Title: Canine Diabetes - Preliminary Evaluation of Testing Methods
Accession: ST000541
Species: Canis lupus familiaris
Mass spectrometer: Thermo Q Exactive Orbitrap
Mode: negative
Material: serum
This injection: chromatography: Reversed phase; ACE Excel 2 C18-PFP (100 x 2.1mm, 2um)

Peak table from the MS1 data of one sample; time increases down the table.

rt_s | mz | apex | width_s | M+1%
818 | 578.219 | 7.0e4 | 4 | -
819 | 102.957 | 2.4e5 | 62 | -
820 | 248.960 | 8.7e4 | 54 | -
820 | 182.900 | 5.4e4 | 62 | -
820 | 119.947 | 5.0e4 | 7 | -
820 | 328.904 | 4.4e4 | 50 | -
820 | 146.966 | 4.3e4 | 7 | -
820 | 259.036 | 4.2e4 | 3 | -
821 | 436.284 | 3.0e4 | 3 | -
821 | 616.362 | 2.9e5 | 3 | 34
821 | 590.347 | 5.6e4 | 4 | -
821 | 313.239 | 5.1e4 | 4 | -
821 | 256.098 | 5.0e4 | 3 | -
821 | 117.060 | 4.4e4 | 7 | -
821 | 128.928 | 3.3e4 | 63 | -
822 | 397.226 | 4.1e4 | 7 | -
824 | 528.310 | 2.4e5 | 4 | 37
824 | 714.276 | 7.9e4 | 6 | 29
824 | 706.264 | 7.4e4 | 6 | 50
824 | 702.322 | 6.1e4 | 6 | 33
824 | 624.305 | 4.4e4 | 6 | 27
825 | 556.317 | 3.9e5 | 6 | 28
825 | 506.322 | 1.2e5 | 6 | -
825 | 636.281 | 3.5e4 | 4 | -
825 | 666.272 | 3.1e4 | 5 | -
826 | 271.228 | 4.5e4 | 4 | -
826 | 222.077 | 6.1e4 | 3 | -
827 | 526.351 | 3.4e5 | 5 | 28
827 | 137.898 | 3.4e4 | 63 | -
828 | 457.236 | 5.1e4 | 12 | -
829 | 116.896 | 8.4e4 | 14 | -
829 | 688.294 | 7.3e4 | 4 | 49
829 | 319.228 | 4.9e4 | 3 | -
829 | 684.350 | 4.8e4 | 4 | -
829 | 246.886 | 3.7e4 | 39 | -
830 | 606.333 | 3.4e4 | 4 | -
830 | 150.934 | 3.3e4 | 65 | -
830 | 92.007 | 1.7e5 | 195 | -
830 | 592.362 | 4.7e4 | 3 | 39
830 | 299.919 | 3.8e4 | 40 | -
830 | 524.336 | 3.3e4 | 6 | -
833 | 99.925 | 2.3e5 | 84 | -
833 | 504.309 | 7.5e4 | 3 | -
833 | 313.239 | 6.9e4 | 4 | 22
833 | 146.966 | 5.5e4 | 41 | -
833 | 433.236 | 5.2e4 | 12 | -
833 | 242.943 | 4.0e4 | 31 | -
833 | 433.103 | 3.7e4 | 3 | -
834 | 231.931 | 2.8e5 | 138 | -
834 | 554.346 | 2.0e5 | 5 | -
834 | 260.916 | 1.1e5 | 62 | -
834 | 297.243 | 7.5e4 | 4 | -
834 | 487.291 | 5.3e4 | 6 | 34
834 | 498.931 | 4.9e4 | 7 | -
834 | 166.040 | 4.5e4 | 3 | -
834 | 167.038 | 3.9e4 | 4 | -
834 | 387.097 | 3.7e4 | 2 | -
834 | 243.197 | 3.3e4 | 4 | -
834 | 211.046 | 3.2e4 | 3 | -
835 | 145.942 | 9.8e4 | 189 | -
835 | 511.291 | 9.0e4 | 8 | 29
835 | 258.915 | 3.9e4 | 61 | -
835 | 113.024 | 3.7e4 | 7 | -
835 | 187.942 | 7.3e4 | 132 | -
835 | 119.947 | 4.7e4 | 40 | -
836 | 112.999 | 1.1e5 | 14 | -
837 | 552.367 | 3.0e5 | 6 | 29
837 | 466.294 | 7.4e4 | 4 | -
837 | 271.228 | 3.9e4 | 3 | -
837 | 92.929 | 3.4e4 | 62 | -
839 | 189.931 | 1.6e5 | 188 | -
839 | 232.932 | 4.4e4 | 80 | -
840 | 592.362 | 3.1e5 | 4 | 33
840 | 262.911 | 4.8e4 | 61 | -
840 | 747.565 | 1.1e5 | 63 | -
840 | 291.160 | 6.0e4 | 4 | -
840 | 205.966 | 5.2e4 | 12 | -
840 | 107.025 | 5.1e4 | 12 | -
840 | 108.020 | 4.2e4 | 7 | -
840 | 123.056 | 3.8e4 | 10 | -
841 | 487.291 | 3.7e4 | 9 | -
842 | 184.897 | 3.9e4 | 61 | -
843 | 252.903 | 4.9e4 | 50 | -
844 | 98.939 | 1.4e5 | 58 | -
845 | 626.276 | 7.1e4 | 4 | 35
845 | 622.334 | 4.0e4 | 5 | -
845 | 544.317 | 3.9e4 | 4 | -
845 | 208.825 | 3.6e4 | 50 | -
847 | 247.170 | 1.1e5 | 3 | -
847 | 748.569 | 4.9e4 | 67 | -
847 | 257.858 | 3.9e4 | 52 | -
848 | 176.884 | 4.0e4 | 50 | -
849 | 361.205 | 1.1e5 | 4 | -
849 | 120.996 | 7.8e4 | 4 | -
849 | 116.796 | 4.7e4 | 5 | -
850 | 161.935 | 8.8e4 | 53 | -
850 | 290.854 | 3.6e4 | 51 | -
851 | 745.551 | 1.6e5 | 48 | 51
851 | 199.851 | 7.3e4 | 50 | -
851 | 167.837 | 6.4e4 | 49 | -
851 | 271.228 | 6.0e4 | 4 | -
851 | 817.535 | 4.7e4 | 51 | -
851 | 158.941 | 3.5e4 | 36 | -
852 | 895.552 | 8.5e4 | 51 | -
852 | 739.511 | 6.8e4 | 45 | 43
852 | 580.362 | 5.4e4 | 6 | -
852 | 239.059 | 3.7e4 | 29 | -
853 | 870.547 | 4.4e4 | 50 | -
853 | 185.916 | 6.1e4 | 52 | -
853 | 383.292 | 3.3e4 | 3 | -
854 | 174.887 | 1.1e5 | 51 | -
854 | 83.930 | 3.1e4 | 38 | -
855 | 299.259 | 1.8e5 | 4 | 21
855 | 153.868 | 1.1e5 | 51 | -
855 | 117.060 | 4.4e4 | 6 | -
856 | 293.179 | 1.8e5 | 12 | 18
856 | 212.911 | 8.1e4 | 50 | -
856 | 896.561 | 3.9e4 | 49 | -
856 | 295.227 | 3.6e4 | 3 | -
856 | 580.234 | 3.2e4 | 3 | -
857 | 480.309 | 2.7e5 | 4 | 26
857 | 82.954 | 4.4e4 | 33 | -
858 | 99.925 | 2.5e5 | 30 | -
858 | 256.846 | 2.3e5 | 50 | -
858 | 894.548 | 1.6e5 | 50 | -
858 | 818.535 | 5.8e4 | 51 | -
858 | 171.831 | 4.5e4 | 40 | -
859 | 738.508 | 1.3e5 | 49 | -
859 | 920.563 | 4.3e4 | 51 | -
859 | 149.047 | 3.9e4 | 3 | -
860 | 299.259 | 2.8e5 | 3 | 19
860 | 287.223 | 1.5e5 | 3 | -
861 | 169.834 | 8.9e4 | 48 | -
861 | 900.499 | 8.9e4 | 46 | -
861 | 318.779 | 3.2e4 | 21 | -
861 | 116.798 | 3.0e4 | 6 | -
863 | 159.939 | 1.3e5 | 52 | -
863 | 174.863 | 7.6e4 | 51 | -
863 | 538.127 | 5.3e4 | 116 | -
863 | 286.841 | 5.1e4 | 47 | -
864 | 816.526 | 9.7e4 | 50 | -
864 | 257.845 | 4.7e4 | 45 | -
864 | 200.859 | 3.1e4 | 33 | -
865 | 875.493 | 4.4e4 | 47 | -
866 | 640.292 | 3.1e5 | 5 | 42
866 | 116.962 | 1.2e5 | 55 | -
866 | 716.292 | 3.2e4 | 3 | -
867 | 636.350 | 1.4e5 | 6 | 37
867 | 558.333 | 1.3e5 | 5 | 32
867 | 708.280 | 3.5e4 | 6 | 55
868 | 163.063 | 9.3e4 | 6 | -
868 | 122.036 | 8.2e4 | 11 | -
868 | 148.052 | 5.3e4 | 7 | -
868 | 108.020 | 4.6e4 | 8 | -
868 | 171.067 | 3.9e4 | 5 | -
868 | 90.009 | 3.9e4 | 5 | -
868 | 104.025 | 3.1e4 | 6 | -
868 | 147.067 | 3.0e4 | 6 | -
868 | 159.067 | 3.0e4 | 7 | -
868 | 580.235 | 1.9e5 | 3 | 31
868 | 548.297 | 1.0e5 | 3 | 41
868 | 138.067 | 4.0e4 | 9 | -
868 | 95.025 | 3.2e4 | 8 | -
868 | 172.063 | 3.2e4 | 6 | -
871 | 176.859 | 3.4e4 | 13 | -
871 | 901.504 | 3.1e4 | 42 | -
872 | 155.866 | 6.4e4 | 51 | -
873 | 463.292 | 3.8e4 | 3 | -
873 | 214.859 | 7.2e4 | 47 | -
873 | 509.124 | 4.3e4 | 47 | -
873 | 926.512 | 3.4e4 | 10 | -
873 | 840.575 | 3.4e4 | 29 | -
873 | 966.478 | 3.3e4 | 31 | -
874 | 506.325 | 3.7e4 | 3 | -
875 | 337.205 | 4.7e4 | 8 | 12
878 | 203.939 | 8.7e4 | 10 | -
878 | 638.299 | 7.8e4 | 6 | 33
878 | 196.025 | 7.6e4 | 7 | -
878 | 704.335 | 4.9e4 | 9 | 21
878 | 585.352 | 3.2e4 | 7 | -
878 | 508.334 | 2.1e5 | 7 | 40
878 | 716.292 | 1.0e5 | 7 | 31
878 | 205.937 | 7.7e4 | 8 | -
878 | 668.288 | 6.5e4 | 7 | 46
878 | 740.218 | 4.8e4 | 8 | 55
879 | 708.281 | 9.8e4 | 7 | 55
880 | 626.321 | 3.7e4 | 9 | -
882 | 116.795 | 5.3e4 | 8 | -
882 | 885.548 | 3.2e4 | 48 | -
883 | 594.378 | 1.4e5 | 5 | 34
883 | 299.259 | 8.3e4 | 4 | 19
884 | 464.314 | 4.0e4 | 3 | -
887 | 818.533 | 4.5e4 | 52 | 51
887 | 898.491 | 2.6e5 | 65 | 77
887 | 833.609 | 6.3e4 | 115 | -
887 | 509.124 | 5.7e4 | 53 | 44
888 | 165.041 | 1.6e5 | 6 | -
888 | 764.524 | 1.4e5 | 36 | 54
888 | 339.200 | 1.4e5 | 26 | -
888 | 240.060 | 1.2e5 | 4 | -
888 | 223.028 | 6.9e4 | 5 | -
888 | 241.056 | 5.8e4 | 4 | -
888 | 507.122 | 5.4e4 | 3 | -
889 | 290.854 | 3.8e4 | 52 | -
892 | 104.025 | 4.9e4 | 3 | -
892 | 636.392 | 4.8e4 | 4 | 38
892 | 90.009 | 4.4e4 | 3 | -
892 | 299.259 | 3.8e4 | 3 | -
892 | 186.078 | 3.6e4 | 7 | -
894 | 116.895 | 1.3e5 | 43 | -
894 | 212.911 | 7.0e4 | 102 | -
895 | 870.548 | 4.0e4 | 49 | -
896 | 900.500 | 8.4e4 | 76 | 45
896 | 171.831 | 4.3e4 | 35 | -
896 | 554.383 | 6.8e4 | 7 | 34
897 | 249.149 | 5.4e4 | 3 | -
897 | 297.243 | 4.7e4 | 3 | -
898 | 197.808 | 5.2e4 | 90 | -
898 | 792.533 | 4.1e4 | 26 | 39
899 | 153.868 | 1.1e5 | 58 | -
900 | 842.545 | 3.4e4 | 30 | -
901 | 882.622 | 4.7e4 | 70 | -
901 | 195.811 | 4.6e4 | 59 | -
901 | 316.779 | 3.7e4 | 77 | 20
901 | 832.605 | 1.5e5 | 123 | -
901 | 167.837 | 5.8e4 | 49 | -
901 | 920.563 | 5.1e4 | 39 | -
901 | 902.518 | 4.4e4 | 73 | -
901 | 138.067 | 3.7e4 | 7 | -
902 | 155.866 | 7.5e4 | 48 | -
903 | 99.925 | 2.6e5 | 42 | -
903 | 966.478 | 3.4e4 | 44 | -
904 | 924.507 | 9.7e4 | 97 | -
904 | 116.798 | 3.5e4 | 8 | -
904 | 299.259 | 3.1e4 | 6 | -
905 | 271.228 | 1.3e5 | 4 | -
905 | 297.243 | 7.4e4 | 3 | -
905 | 318.779 | 4.4e4 | 133 | -
905 | 840.575 | 4.3e4 | 32 | -
906 | 82.954 | 4.1e4 | 55 | -
906 | 134.072 | 3.3e4 | 4 | -
906 | 186.078 | 4.5e4 | 9 | -
907 | 800.545 | 1.8e5 | 89 | -
907 | 116.893 | 8.6e4 | 6 | -
907 | 269.212 | 6.3e4 | 3 | -
908 | 831.595 | 1.7e5 | 130 | -
908 | 199.851 | 7.1e4 | 80 | -
909 | 810.566 | 3.2e4 | 44 | -
910 | 830.591 | 3.5e5 | 193 | -
910 | 801.548 | 8.7e4 | 79 | -
910 | 896.561 | 3.6e4 | 17 | 26
912 | 925.509 | 6.7e4 | 74 | -
913 | 99.925 | 2.7e5 | 11 | -
913 | 415.343 | 1.2e5 | 3 | 23
913 | 582.377 | 7.8e4 | 6 | 35
916 | 284.841 | 3.4e4 | 79 | -
918 | 116.798 | 5.2e4 | 11 | -
919 | 116.893 | 8.0e4 | 14 | -
919 | 116.795 | 5.9e4 | 8 | -
919 | 301.217 | 5.7e4 | 3 | -
920 | 666.399 | 3.8e4 | 8 | -
922 | 214.859 | 1.2e5 | 138 | -
924 | 112.999 | 1.0e5 | 84 | -
924 | 138.067 | 5.1e4 | 3 | -
924 | 159.067 | 5.1e4 | 13 | -
924 | 104.025 | 4.9e4 | 3 | -
924 | 147.067 | 4.8e4 | 3 | -
924 | 90.009 | 4.5e4 | 4 | -
924 | 194.974 | 3.9e4 | 12 | -
924 | 125.036 | 3.6e4 | 6 | -
924 | 792.533 | 3.3e4 | 8 | -
924 | 155.036 | 3.2e4 | 7 | -
924 | 118.933 | 3.4e5 | 195 | -
926 | 220.147 | 5.1e4 | 4 | -
927 | 99.925 | 2.7e5 | 10 | -
927 | 116.962 | 1.4e5 | 49 | -
927 | 425.148 | 4.1e4 | 4 | -
927 | 277.217 | 6.5e4 | 3 | -
927 | 825.548 | 4.1e4 | 50 | -
928 | 217.854 | 2.3e5 | 139 | -
929 | 98.939 | 1.7e5 | 98 | -
930 | 117.060 | 8.1e4 | 4 | -
930 | 116.795 | 5.2e4 | 5 | -
930 | 254.852 | 4.3e4 | 126 | -
931 | 338.761 | 3.2e4 | 39 | -
932 | 926.521 | 1.7e5 | 115 | -
932 | 174.864 | 1.1e5 | 139 | -
932 | 824.544 | 7.8e4 | 59 | -
932 | 885.548 | 3.3e4 | 18 | -
933 | 856.599 | 2.4e5 | 116 | -
936 | 340.859 | 3.2e4 | 26 | -
939 | 116.896 | 1.4e5 | 46 | -
939 | 223.028 | 6.1e4 | 5 | -
939 | 241.056 | 6.0e4 | 4 | -
939 | 91.022 | 3.1e4 | 6 | -
940 | 313.078 | 3.1e5 | 7 | 25
940 | 109.041 | 3.0e5 | 12 | -
940 | 240.059 | 1.1e5 | 5 | -
940 | 132.057 | 9.3e4 | 12 | -
940 | 581.140 | 8.2e4 | 4 | 55
940 | 159.067 | 6.6e4 | 3 | -
940 | 142.041 | 4.6e4 | 12 | -
940 | 155.036 | 4.1e4 | 6 | -
940 | 134.072 | 3.9e4 | 4 | -
940 | 82.954 | 3.7e4 | 11 | -
940 | 198.078 | 3.7e4 | 3 | -
940 | 150.067 | 3.6e4 | 10 | -
940 | 175.062 | 3.5e4 | 7 | -
940 | 169.052 | 3.3e4 | 4 | -
941 | 148.052 | 8.0e4 | 9 | -
941 | 171.067 | 6.4e4 | 4 | -
941 | 123.056 | 6.1e4 | 9 | -
941 | 186.078 | 5.4e4 | 4 | -
941 | 172.063 | 4.4e4 | 9 | -
941 | 147.067 | 4.4e4 | 3 | -
941 | 184.063 | 3.5e4 | 7 | -
941 | 733.550 | 5.5e4 | 23 | 41
944 | 327.233 | 1.4e5 | 3 | -
944 | 902.595 | 5.1e4 | 37 | -
944 | 176.859 | 3.9e4 | 132 | -
945 | 91.030 | 8.6e4 | 53 | -
945 | 90.009 | 7.3e4 | 4 | -
945 | 104.025 | 6.3e4 | 5 | -
945 | 95.025 | 4.4e4 | 4 | -
947 | 928.527 | 4.5e4 | 95 | -
950 | 116.798 | 3.4e4 | 10 | -
951 | 256.846 | 3.5e5 | 139 | -
951 | 116.795 | 7.2e4 | 12 | -
954 | 200.859 | 3.4e4 | 114 | -
955 | 401.148 | 5.2e4 | 3 | -
957 | 107.036 | 3.7e5 | 65 | 3
957 | 131.036 | 2.6e5 | 6 | 7
957 | 110.036 | 1.9e5 | 65 | -
957 | 122.036 | 1.4e5 | 6 | -
957 | 163.062 | 1.4e5 | 6 | -
957 | 133.052 | 1.3e5 | 42 | -
957 | 136.051 | 1.3e5 | 6 | -
957 | 132.057 | 1.1e5 | 6 | -
957 | 121.052 | 1.1e5 | 42 | -
957 | 124.052 | 1.1e5 | 6 | -
957 | 134.036 | 1.1e5 | 6 | -
957 | 205.966 | 1.0e5 | 39 | -
957 | 148.052 | 8.5e4 | 5 | -
957 | 171.067 | 7.4e4 | 6 | -
957 | 149.047 | 7.3e4 | 15 | -
957 | 172.063 | 5.6e4 | 15 | -
957 | 186.078 | 5.0e4 | 6 | -
957 | 138.067 | 4.7e4 | 6 | -
957 | 175.062 | 4.7e4 | 6 | -
957 | 134.072 | 4.5e4 | 3 | -
957 | 125.036 | 3.8e4 | 11 | -
957 | 198.078 | 3.6e4 | 4 | -
957 | 160.063 | 3.6e4 | 5 | -
957 | 155.036 | 3.4e4 | 5 | -
957 | 95.025 | 3.4e4 | 9 | -
957 | 121.041 | 3.4e4 | 4 | -
957 | 190.073 | 3.3e4 | 3 | -
957 | 162.067 | 3.0e4 | 5 | -
958 | 135.895 | 3.0e5 | 106 | -
958 | 403.158 | 1.9e5 | 4 | 27
958 | 371.220 | 1.6e5 | 4 | -
958 | 132.900 | 1.3e5 | 108 | -
958 | 451.163 | 9.3e4 | 4 | 22
958 | 90.009 | 5.9e4 | 6 | -
958 | 349.238 | 3.7e4 | 3 | -
958 | 111.020 | 3.0e4 | 6 | -
958 | 923.583 | 4.4e4 | 103 | -
959 | 445.332 | 3.3e4 | 7 | 30
962 | 82.954 | 4.6e4 | 21 | -
963 | 137.892 | 9.9e4 | 105 | -
963 | 591.463 | 5.2e4 | 8 | 37
963 | 714.508 | 7.8e4 | 24 | 45
963 | 286.841 | 6.6e4 | 90 | -
963 | 264.859 | 3.3e4 | 59 | -
964 | 218.853 | 3.3e5 | 140 | -
964 | 922.579 | 8.0e4 | 101 | -
964 | 857.601 | 5.9e4 | 111 | -
964 | 144.057 | 4.3e4 | 6 | -
964 | 150.067 | 4.1e4 | 4 | -
964 | 187.062 | 3.5e4 | 4 | -
965 | 220.849 | 1.2e5 | 140 | 18
965 | 332.846 | 3.4e4 | 11 | -
966 | 927.525 | 1.0e5 | 105 | -
967 | 329.249 | 8.9e4 | 3 | 32
967 | 112.999 | 8.1e4 | 7 | -
967 | 741.527 | 4.8e4 | 23 | 40
968 | 91.030 | 6.6e4 | 17 | -
968 | 219.853 | 4.4e4 | 87 | -
970 | 210.821 | 4.2e4 | 72 | -
970 | 445.333 | 3.1e4 | 4 | -
971 | 740.524 | 1.1e5 | 22 | -
971 | 257.845 | 8.1e4 | 134 | -
972 | 98.939 | 2.1e5 | 36 | -
972 | 473.282 | 1.1e5 | 17 | 34
972 | 661.397 | 7.3e4 | 3 | -
972 | 836.582 | 5.2e4 | 63 | -
973 | 142.929 | 3.0e5 | 205 | -
973 | 99.925 | 2.9e5 | 55 | -
973 | 102.933 | 2.4e5 | 205 | -
973 | 427.163 | 2.2e5 | 4 | 26
